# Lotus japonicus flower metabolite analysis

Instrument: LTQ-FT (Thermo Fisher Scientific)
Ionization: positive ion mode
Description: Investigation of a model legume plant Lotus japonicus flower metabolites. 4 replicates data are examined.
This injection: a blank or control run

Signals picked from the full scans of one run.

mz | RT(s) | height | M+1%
229.141 | 2617 | 7.7e3 | -
266.233 | 2618 | 5.5e4 | -
345.231 | 2618 | 5.6e3 | -
432.280 | 2620 | 7.5e3 | -
249.206 | 2620 | 5.0e4 | 19
256.175 | 2620 | 1.5e4 | -
239.149 | 2620 | 1.0e4 | -
327.201 | 2620 | 5.3e3 | -
328.229 | 2621 | 2.4e3 | -
349.183 | 2622 | 4.0e4 | -
373.263 | 2622 | 8.7e3 | -
271.188 | 2623 | 6.7e4 | -
224.185 | 2623 | 5.3e3 | -
285.211 | 2624 | 2.3e4 | -
324.208 | 2624 | 1.8e4 | -
261.131 | 2624 | 2.2e4 | -
329.236 | 2624 | 6.4e3 | -
416.286 | 2626 | 1.2e4 | -
229.141 | 2627 | 7.3e3 | -
252.219 | 2628 | 4.1e4 | -
300.202 | 2629 | 2.5e4 | -
217.105 | 2629 | 1.2e4 | -
240.181 | 2629 | 7.4e4 | -
249.206 | 2631 | 4.9e4 | -
285.209 | 2632 | 2.5e4 | -
250.209 | 2632 | 9.2e3 | -
301.205 | 2632 | 5.1e3 | -
249.203 | 2632 | 5.0e3 | -
432.280 | 2633 | 1.2e4 | -
284.207 | 2633 | 3.7e4 | -
345.231 | 2633 | 5.1e3 | -
271.188 | 2634 | 6.3e4 | 17
295.267 | 2634 | 1.3e4 | -
229.141 | 2634 | 5.5e3 | -
239.149 | 2635 | 5.1e4 | -
240.181 | 2636 | 8.0e3 | -
266.233 | 2637 | 5.6e4 | -
252.217 | 2637 | 8.4e3 | -
295.267 | 2638 | 1.5e4 | -
224.186 | 2638 | 8.3e3 | -
392.287 | 2639 | 4.4e3 | -
217.105 | 2639 | 9.6e3 | -
229.141 | 2639 | 7.1e3 | -
224.185 | 2642 | 6.7e3 | -
266.232 | 2643 | 5.4e4 | -
327.201 | 2643 | 6.7e3 | -
249.206 | 2645 | 4.9e4 | -
284.207 | 2645 | 3.9e4 | -
300.202 | 2645 | 2.4e4 | -
217.105 | 2645 | 1.2e4 | -
271.188 | 2646 | 7.1e4 | -
207.159 | 2646 | 6.7e3 | -
252.217 | 2647 | 1.1e4 | -
250.209 | 2647 | 8.7e3 | -
306.158 | 2649 | 2.7e4 | -
240.182 | 2650 | 6.8e4 | -
207.159 | 2650 | 8.0e3 | -
294.260 | 2650 | 6.0e3 | -
271.188 | 2651 | 6.3e4 | -
324.206 | 2651 | 1.8e4 | -
266.229 | 2653 | 5.3e3 | -
372.260 | 2653 | 3.6e4 | -
229.141 | 2654 | 7.5e3 | -
239.150 | 2654 | 5.4e4 | -
224.186 | 2654 | 6.9e3 | -
217.105 | 2657 | 1.0e4 | -
249.206 | 2658 | 4.8e4 | -
224.185 | 2659 | 6.8e3 | -
272.191 | 2661 | 1.0e4 | -
393.209 | 2661 | 3.3e3 | -
217.105 | 2662 | 9.6e3 | -
285.209 | 2663 | 2.5e4 | -
207.159 | 2664 | 5.9e3 | -
249.203 | 2664 | 4.9e3 | -
250.208 | 2665 | 4.4e4 | -
271.188 | 2665 | 6.7e4 | -
224.186 | 2665 | 6.0e3 | -
345.229 | 2667 | 2.0e4 | -
294.264 | 2668 | 7.4e4 | -
283.175 | 2668 | 7.7e3 | -
250.208 | 2669 | 4.1e4 | -
266.232 | 2669 | 5.9e4 | 16
261.131 | 2669 | 2.5e4 | -
217.105 | 2669 | 9.9e3 | -
327.201 | 2670 | 5.4e3 | -
256.175 | 2671 | 9.7e3 | -
271.188 | 2673 | 6.3e4 | -
249.206 | 2674 | 5.3e4 | -
416.285 | 2674 | 4.6e3 | -
262.134 | 2674 | 2.5e3 | -
349.185 | 2675 | 3.0e4 | -
240.183 | 2676 | 5.4e4 | -
271.188 | 2676 | 6.5e4 | -
285.211 | 2677 | 2.3e4 | -
284.207 | 2677 | 3.6e4 | -
344.228 | 2678 | 2.4e4 | -
327.201 | 2679 | 1.1e4 | -
224.185 | 2679 | 4.9e3 | -
393.210 | 2679 | 3.2e3 | -
240.179 | 2680 | 6.0e4 | -
266.233 | 2681 | 5.9e4 | -
256.175 | 2681 | 9.5e3 | -
329.236 | 2682 | 8.5e3 | -
224.186 | 2683 | 6.0e3 | -
416.286 | 2684 | 8.8e3 | -
267.236 | 2684 | 8.9e3 | -
252.217 | 2685 | 1.0e4 | -
240.179 | 2687 | 6.8e4 | -
249.206 | 2687 | 4.4e4 | -
239.149 | 2687 | 6.2e3 | -
224.186 | 2687 | 5.8e3 | -
217.105 | 2689 | 9.5e3 | -
285.209 | 2690 | 2.4e4 | -
266.232 | 2692 | 5.5e4 | -
240.180 | 2692 | 6.3e3 | -
256.175 | 2693 | 9.4e3 | -
267.236 | 2695 | 9.9e3 | -
345.230 | 2695 | 1.6e4 | -
249.206 | 2696 | 4.5e4 | -
266.233 | 2697 | 4.9e4 | -
261.131 | 2698 | 2.3e4 | -
285.210 | 2698 | 4.5e3 | -
224.185 | 2699 | 6.4e3 | -
239.149 | 2699 | 6.0e3 | -
266.233 | 2700 | 5.3e4 | -
217.105 | 2700 | 1.1e4 | -
306.160 | 2701 | 2.7e4 | -
294.264 | 2702 | 7.2e4 | -
300.202 | 2702 | 2.6e4 | -
345.233 | 2703 | 2.0e4 | -
229.141 | 2703 | 7.8e3 | -
224.186 | 2703 | 7.1e3 | -
432.280 | 2704 | 9.8e3 | -
393.209 | 2705 | 1.2e4 | -
285.210 | 2706 | 2.3e4 | -
250.209 | 2706 | 7.0e3 | -
207.159 | 2706 | 5.8e3 | -
261.131 | 2707 | 2.3e4 | -
256.175 | 2707 | 1.1e4 | -
217.105 | 2707 | 9.7e3 | -
271.188 | 2708 | 7.1e4 | -
266.233 | 2708 | 5.7e4 | -
249.206 | 2709 | 4.8e4 | -
224.186 | 2709 | 1.1e4 | -
240.181 | 2710 | 6.2e4 | -
393.210 | 2710 | 3.3e3 | -
250.209 | 2711 | 7.2e3 | -
329.236 | 2713 | 1.6e4 | -
266.233 | 2713 | 5.9e4 | -
294.260 | 2713 | 5.6e3 | -
345.231 | 2714 | 1.7e4 | -
266.232 | 2716 | 5.3e4 | -
271.185 | 2716 | 6.7e3 | -
207.159 | 2716 | 6.6e3 | -
249.206 | 2717 | 5.0e4 | -
256.175 | 2717 | 1.1e4 | -
239.149 | 2717 | 6.8e3 | -
217.105 | 2718 | 1.0e4 | -
266.232 | 2719 | 5.5e4 | -
271.188 | 2722 | 7.0e4 | -
266.232 | 2722 | 5.5e4 | -
261.131 | 2722 | 2.3e4 | -
393.210 | 2722 | 3.7e3 | -
283.175 | 2723 | 4.6e4 | -
217.105 | 2723 | 1.0e4 | -
249.206 | 2724 | 4.8e4 | 17
256.175 | 2724 | 1.1e4 | -
285.210 | 2725 | 4.5e3 | -
306.160 | 2726 | 3.2e3 | -
432.279 | 2727 | 8.9e3 | -
324.207 | 2727 | 3.3e3 | -
239.150 | 2729 | 4.4e4 | -
294.264 | 2730 | 6.8e4 | -
266.233 | 2730 | 5.7e4 | -
345.231 | 2732 | 1.4e4 | -
392.288 | 2732 | 3.6e3 | -
224.186 | 2733 | 7.7e3 | -
240.180 | 2733 | 6.4e3 | -
207.159 | 2734 | 5.4e3 | -
249.206 | 2735 | 4.4e4 | -
349.183 | 2736 | 1.1e4 | -
345.231 | 2738 | 1.4e4 | -
284.207 | 2739 | 3.1e4 | -
324.207 | 2740 | 3.5e3 | -
249.206 | 2741 | 4.7e4 | -
252.217 | 2741 | 8.9e3 | -
239.149 | 2741 | 7.3e3 | -
393.209 | 2741 | 7.8e3 | -
217.105 | 2742 | 9.5e3 | -
294.260 | 2743 | 5.0e3 | -
207.159 | 2743 | 6.2e3 | -
249.206 | 2744 | 5.0e4 | -
324.207 | 2745 | 3.3e3 | -
266.233 | 2746 | 5.7e4 | -
285.210 | 2746 | 4.0e3 | -
249.206 | 2748 | 4.9e4 | -
224.186 | 2748 | 7.8e3 | -
239.149 | 2748 | 5.1e3 | -
306.161 | 2749 | 3.9e3 | -
272.192 | 2750 | 7.1e4 | -
